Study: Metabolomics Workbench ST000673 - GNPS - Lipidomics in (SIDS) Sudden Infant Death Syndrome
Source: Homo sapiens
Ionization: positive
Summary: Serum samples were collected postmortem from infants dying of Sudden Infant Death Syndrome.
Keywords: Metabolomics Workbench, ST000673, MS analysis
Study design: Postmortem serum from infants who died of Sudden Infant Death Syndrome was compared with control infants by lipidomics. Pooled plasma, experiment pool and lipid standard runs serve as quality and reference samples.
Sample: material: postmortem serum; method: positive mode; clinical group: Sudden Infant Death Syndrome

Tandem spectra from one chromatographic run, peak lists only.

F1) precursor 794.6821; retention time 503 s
Mass	124.9961	132.1398	184.0721	252.2687	264.2679	282.2749	479.3974	495.3936	503.4121	577.5004	602.6201	605.5375	611.5051	611.6064	614.6135	616.6321	632.6300	653.5363	735.5193	735.5959	735.6071	735.6235	736.5682	759.5807	759.6414	794.6788
relative abundance	0.8	1.8	18.0	1.0	16.3	0.8	1.6	1.8	2.4	2.7	0.9	1.0	1.0	0.8	7.6	2.4	2.4	0.8	7.3	1.1	0.8	1.2	1.3	0.9	4.6	100.0

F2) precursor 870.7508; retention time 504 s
Mass	59.0644	184.0742	264.2753	577.5129	627.6019	632.6400	670.6028	672.6774	685.6079	751.5866	783.5321	783.5670	783.5903	794.6868	794.7102	809.6796	810.5941	810.6588	811.5496	811.5978	811.6386	812.6022	812.6464	812.6757	814.6856	823.6505	823.7101	834.6677	834.7162	835.6647	840.6394	852.7012	852.7260	852.7610	853.6597	870.7409
relative abundance	3.1	12.0	1.8	2.0	3.4	3.5	4.3	2.9	2.2	10.6	2.3	12.2	3.1	5.0	3.5	2.4	7.1	29.6	15.1	4.7	5.5	20.9	7.8	6.8	13.4	3.2	3.2	7.7	1.6	2.4	1.6	1.6	1.6	4.8	4.0	100.0

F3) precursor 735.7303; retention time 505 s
Mass	88.1136	184.0733	264.2693	612.6119	630.6175	648.6310	735.7323
relative abundance	27.6	2.4	4.7	2.1	28.1	11.8	100.0

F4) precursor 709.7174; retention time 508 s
Mass	59.0638	88.1128	236.2368	264.2646	264.2765	313.2699	414.3551	586.5848	604.6004	614.6219	622.6068	632.6152	650.6228	709.7105
relative abundance	1.2	24.1	2.8	1.2	1.1	1.5	1.2	1.5	19.8	2.0	9.1	2.4	2.5	100.0

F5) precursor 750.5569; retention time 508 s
Mass	59.0632	88.1128	102.1297	103.0886	129.1015	184.0742	264.2706	282.2735	361.2688	369.3414	369.3631	387.2959	390.2747	391.2874	439.3773	439.3990	467.2348	491.4024	491.4174	519.4444	533.4235	547.4706	575.4847	575.5134	605.5306	617.1818	630.5704	630.6127	631.6181	632.6365	644.5886	648.6302	733.5966	750.5610
relative abundance	1.8	13.1	1.0	0.9	0.7	4.4	0.7	0.7	2.1	0.8	0.8	1.9	3.3	1.7	16.9	0.9	1.9	3.9	1.5	6.5	1.5	4.1	1.0	1.6	2.2	4.3	1.6	9.8	1.1	5.0	1.1	3.9	2.4	100.0

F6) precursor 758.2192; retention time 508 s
Mass	147.0664	184.0727	207.0324	221.0841	266.9990	281.0510	295.1013	326.9632	341.0175	355.0667	415.0358	429.0873	503.1063	758.2194
relative abundance	1.6	3.2	1.4	3.3	0.8	16.3	0.8	1.5	7.3	4.9	4.7	9.6	12.5	100.0

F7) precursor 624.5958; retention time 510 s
Mass	236.2364	237.2390	238.2452	339.2891	589.5519	606.6083	607.5645
relative abundance	9.4	16.4	4.2	61.5	85.8	100.0	49.4

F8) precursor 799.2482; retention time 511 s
Mass	59.0647	125.0010	184.0706	185.0721	392.2858	656.6029	759.5784	759.6393	760.5853	778.6078	780.6025	781.5807	781.6656	782.5415	782.5820	787.6513	799.2501
relative abundance	14.4	8.8	54.9	2.7	3.9	5.1	12.7	2.7	48.3	11.0	5.5	5.5	7.4	23.6	7.4	3.7	100.0

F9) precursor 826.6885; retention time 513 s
Mass	184.0717	264.2673	646.6474	654.6106	778.6027	808.6967	815.6968	816.7132
relative abundance	35.3	4.1	12.2	12.5	29.4	30.5	100.0	4.4

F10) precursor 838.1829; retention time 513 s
Mass	654.6138	655.6175	778.6067	779.6091	838.1794
relative abundance	65.7	34.1	100.0	78.6	23.7

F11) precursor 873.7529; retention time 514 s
Mass	184.0731	786.5961	815.6967
relative abundance	13.6	4.3	100.0

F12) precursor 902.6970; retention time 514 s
Mass	184.0724	575.5038	605.4790	629.4754	815.6968	867.7152	902.6958
relative abundance	11.1	1.1	1.0	1.2	10.8	0.6	100.0

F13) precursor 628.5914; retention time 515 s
Mass	313.2729	327.2881	341.3051	355.3178	383.3150	411.3453	593.5475	611.5570	628.5962
relative abundance	8.0	36.8	34.4	8.7	4.9	7.7	100.0	9.0	97.4

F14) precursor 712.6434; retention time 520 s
Mass	74.0987	369.3468	529.4542	621.6419	663.5764	676.6674	677.5948	712.6446
relative abundance	17.0	4.0	1.2	1.0	1.0	1.1	0.7	100.0

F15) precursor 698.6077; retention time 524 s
Mass	369.3511	370.3544	371.3579	645.5586	663.5688	681.5734	698.6027
relative abundance	100.0	21.0	13.9	4.1	8.6	7.0	58.0

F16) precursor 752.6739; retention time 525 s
Mass	74.0964	88.1133	361.2726	465.3930	493.4234	521.4528	549.4859	611.5497	752.6677
relative abundance	1.3	25.6	1.3	1.1	3.2	6.3	1.8	1.4	100.0

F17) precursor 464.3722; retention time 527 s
Mass	74.0985	88.1194	149.0222	171.1382	341.0191	343.0246	413.8034	429.3796	434.3317	447.3470	464.3766
relative abundance	92.9	4.7	6.6	5.9	5.0	5.0	7.4	7.5	12.2	5.7	100.0

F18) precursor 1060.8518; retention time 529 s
Mass	282.2756	310.3076	311.3146	391.2899	453.3842	605.5373	606.5401	607.5612	635.5290	636.5435	636.5635	664.5728	670.5936	670.6152	714.5728	775.5344	775.5855	975.6100	1042.9125	1043.8158	1060.8673
relative abundance	6.9	43.5	19.0	4.4	4.2	6.0	8.2	8.8	6.4	13.2	4.8	5.5	19.8	5.9	6.7	6.2	4.2	6.6	5.9	100.0	5.4

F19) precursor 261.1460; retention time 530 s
Mass	88.1197	98.9763	99.9783	139.9978	158.9929	159.0346	159.9975	160.0441	182.1185	200.0464	201.0228	201.0618	244.1214
relative abundance	26.7	100.0	24.2	35.8	66.4	18.0	31.5	9.0	4.8	10.1	15.2	10.1	5.6

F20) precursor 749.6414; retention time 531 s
Mass	59.0630	264.2673	614.6161	632.6308	650.6412	749.6345
relative abundance	11.2	14.3	6.0	72.4	20.8	100.0

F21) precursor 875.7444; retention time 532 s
Mass	59.0637	146.9820	184.0730	578.4736	601.5225	670.6248	690.6159	692.6036	787.6165	788.6110	788.6731	815.5866	816.5725	816.6060	817.7001	837.6737	840.7125	840.7410	844.6356	858.6740	875.7354
relative abundance	2.1	1.0	3.3	0.9	1.5	1.8	1.6	1.6	1.2	22.9	1.1	1.4	7.0	10.6	1.4	2.0	2.5	1.3	1.7	2.2	100.0

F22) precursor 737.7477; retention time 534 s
Mass	88.1134	264.2679	519.4282	520.4367	614.6227	632.6334	650.6450	737.7476
relative abundance	40.6	6.1	2.0	2.3	2.5	32.3	11.9	100.0

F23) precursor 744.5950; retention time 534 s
Mass	161.1326	184.0729	197.0860	219.2208	308.2907	310.3079	337.2732	339.2917	369.3492	423.3663	445.3317	471.3384	499.3703	501.3906	521.4539	527.4086	603.5326	629.5399	709.5014	727.5544	727.6039	744.5950
relative abundance	0.9	10.1	1.1	0.9	0.9	4.0	2.9	1.0	8.8	1.0	6.5	2.8	1.4	3.8	19.5	4.0	9.6	2.5	1.8	1.0	1.1	100.0

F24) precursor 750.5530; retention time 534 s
Mass	88.1135	264.2683	265.2723	615.6270	632.6323	633.6347	651.6479	709.3798	750.5560
relative abundance	4.5	8.6	4.0	5.0	10.8	53.5	18.4	100.0	56.6

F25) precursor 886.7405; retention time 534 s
Mass	184.0730	237.1170	549.4874	564.4843	565.4633	571.4689	573.4879	574.4857	575.5035	576.5053	587.4658	589.4803	591.4988	595.4659	597.4819	599.5024	601.5162	613.4709	614.4847	615.5014	672.6230	706.7015	706.7292	724.7167	740.5781	785.5909	787.6002	826.5801	828.6862	833.7065	851.7119	869.7137	886.7372
relative abundance	0.9	0.9	3.0	0.7	0.7	1.1	2.5	0.9	2.6	0.8	2.8	16.1	3.4	0.9	2.2	9.3	2.1	1.8	0.7	1.5	2.0	2.9	0.7	7.3	0.9	1.1	1.0	0.8	2.6	0.7	17.0	9.1	100.0

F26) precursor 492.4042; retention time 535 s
Mass	102.1294	307.1075	363.1715	419.2366	475.3019	475.3577	492.4054
relative abundance	100.0	4.6	15.7	20.4	18.2	5.8	47.7

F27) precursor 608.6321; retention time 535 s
Mass	88.1171	268.2994	286.3078	340.3612	573.5945	590.6185	591.5614	591.6105	606.6843	608.6326
relative abundance	1.2	17.8	6.1	7.2	1.7	22.4	2.6	11.4	1.7	100.0

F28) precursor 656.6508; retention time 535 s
Mass	309.0455	383.3084	411.3444	439.3787	467.4084	591.3727	608.6270	621.4174	621.5804	638.6468	639.4377	656.6483
relative abundance	2.6	1.1	3.3	13.9	2.7	4.0	1.4	1.2	1.1	1.7	1.5	100.0

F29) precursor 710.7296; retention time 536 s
Mass	59.0620	264.2658	265.2751	409.3238	410.3382	411.3419	412.3512	413.3546	436.3584	438.3643	439.3747	440.3834	464.3877	465.3778	465.4031	466.3977	467.4069	468.4105	469.4151	491.4084	492.4088	493.4188	494.4330	495.4299	520.4449	521.4357	521.4626	522.4594	523.4625	551.4872	577.4875	605.5341	632.6272	633.6334	651.6539	675.5927
relative abundance	25.7	10.9	10.2	22.1	56.9	34.6	17.8	14.7	13.1	11.8	13.8	15.6	26.2	13.3	9.0	14.6	40.6	88.6	89.2	18.1	36.9	64.9	13.9	23.2	9.5	20.3	13.8	79.9	100.0	9.8	11.3	10.3	17.4	79.8	30.1	25.7

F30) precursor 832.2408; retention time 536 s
Mass	184.0742	221.0848	266.9995	281.0511	341.0193	355.0696	369.3518	415.0359	429.0890	489.0641	503.1074	573.4960	575.4978	577.1332	649.4933	773.5146	815.2209	832.2402
relative abundance	1.9	3.8	1.1	7.0	2.5	20.9	1.1	2.6	3.8	1.0	4.2	1.7	0.9	1.3	0.8	1.0	1.0	100.0

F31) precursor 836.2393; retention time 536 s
Mass	184.0716	221.0868	281.0539	282.0454	283.0496	343.0128	355.0602	355.0764	357.0720	359.0725	432.0940	433.0700	523.4781	537.4537	545.4495	549.4922	550.4867	563.4558	573.4938	575.5036	577.5112	651.5227	652.6055	653.5993	776.5967	777.5416	777.5651	777.5974	801.6761	801.7080	818.6930	819.2064	819.6805	819.7290	834.5878	836.2388
relative abundance	5.8	1.9	3.5	1.8	3.9	3.1	1.7	3.4	12.4	3.2	2.6	3.1	1.4	9.7	3.9	3.2	2.0	5.5	3.0	3.0	5.1	4.3	7.5	9.7	10.8	2.4	2.3	13.3	5.2	9.1	3.5	2.7	1.8	3.0	1.8	100.0

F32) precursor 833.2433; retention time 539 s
Mass	88.1123	184.0741	221.0827	281.0479	282.0569	295.1046	313.2755	314.2817	337.2734	341.0095	342.0166	355.0656	356.0699	416.0333	430.0762	504.1053	541.4120	573.4741	573.4890	574.4755	575.4995	576.5038	649.5077	650.4986	650.5760	746.6010	760.5762	773.5228	774.5038	774.5664	774.5962	813.6609	815.6986	816.6779	830.5745	833.2402
relative abundance	1.9	7.1	2.5	3.3	1.5	2.3	5.5	1.8	2.3	3.7	1.6	14.7	8.2	2.3	1.9	4.1	2.2	1.8	4.0	3.0	21.6	21.8	2.4	3.2	2.4	6.7	8.1	5.2	5.0	8.3	2.2	2.2	1.8	6.3	4.9	100.0

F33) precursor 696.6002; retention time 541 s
Mass	257.2164	293.2100	311.2215	369.3503	397.3298	423.3469	439.3795	451.3755	467.4121	479.4100	495.4373	509.4544	581.5427	634.6567	660.6627	661.6011	678.6727	696.6034
relative abundance	4.0	10.8	8.7	62.9	3.6	2.9	25.4	5.2	7.2	14.8	4.5	2.8	15.9	3.2	3.0	3.3	14.2	100.0

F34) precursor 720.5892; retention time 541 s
Mass	184.0717	313.1455	335.2220	337.2719	369.3521	391.2802	421.3725	423.3758	579.5312	605.5070	605.5474	652.6559	685.5641	685.6124	703.5601	703.6287	720.5815
relative abundance	12.6	3.2	2.6	5.4	25.9	3.1	1.9	4.5	37.0	2.3	7.3	5.4	1.7	5.5	3.8	2.9	100.0

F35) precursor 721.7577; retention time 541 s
Mass	59.0644	88.1141	184.0711	266.2774	336.2233	338.2770	369.3504	370.3517	392.3006	397.2658	397.2831	422.3811	423.3914	424.3889	451.1996	451.2151	465.4476	483.3492	579.5242	580.5401	606.5493	612.5619	634.6376	634.6639	635.6512	648.6608	653.6418	653.6833	686.5419	686.6126	686.6732	704.5714	704.6099	704.7095	719.4507	721.7489
relative abundance	18.4	29.0	36.9	4.8	8.0	4.0	49.1	51.1	7.2	5.8	16.8	9.0	16.5	9.0	4.6	11.6	7.9	4.8	7.9	56.7	12.6	7.2	7.3	3.7	12.9	7.4	14.0	5.6	5.7	47.8	11.5	8.7	21.3	9.7	3.9	100.0

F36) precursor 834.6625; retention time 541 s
Mass	168.1136	184.0725	277.2171	337.2735	339.2887	489.3921	513.3856	517.4246	519.4395	521.4559	523.4685	533.4181	535.4336	537.4378	549.4872	561.4496	563.4732	573.4824	575.5027	577.5157	589.4789	591.4255	601.5150	617.5157	651.5289	684.6282	689.5541	690.5518	690.5826	747.6098	761.5781	775.5042	775.5714	799.6862	817.6894	834.6667
relative abundance	2.1	16.9	2.5	3.8	3.0	6.8	4.0	2.6	7.8	6.8	12.5	3.0	6.1	2.8	1.9	13.4	1.9	9.9	2.9	4.4	11.4	2.3	42.0	3.9	4.7	2.0	2.9	2.3	2.6	3.3	3.1	5.9	3.5	1.9	38.0	100.0

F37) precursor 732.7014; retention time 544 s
Mass	88.1131	133.0857	184.0722	185.0740	369.3506	370.3601	371.3527	461.3521	480.4353	491.4117	493.4225	547.3292	674.6317	697.5886	715.5889	732.6961
relative abundance	17.1	3.1	35.7	2.7	3.7	6.9	8.1	1.7	1.7	1.7	3.5	14.8	2.3	8.3	1.6	100.0

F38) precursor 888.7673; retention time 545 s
Mass	571.4761	573.4891	575.5023	577.5147	589.4780	591.4948	597.4870	601.5172	787.5955	835.7195	853.7250	871.7300	888.7574
relative abundance	9.8	6.2	10.1	9.9	11.7	13.7	8.1	13.6	7.7	4.7	100.0	12.0	99.3

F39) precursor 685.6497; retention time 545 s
Mass	411.3455	412.3500	439.3770	440.3810	467.4082	468.4120	495.4388	496.4435	524.4744
relative abundance	18.1	39.4	17.6	40.0	44.4	100.0	17.1	57.4	9.5

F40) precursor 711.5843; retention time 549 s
Mass	343.2243	411.3467	412.3505	437.3622	438.3660	439.3783	440.3813	465.3938	466.3970	468.4127	493.4249	494.4281	521.4561	522.4595	550.4894	578.5213
relative abundance	4.2	47.3	62.4	4.0	6.6	16.7	26.6	8.7	17.6	7.9	43.2	100.0	22.8	67.5	11.6	4.2
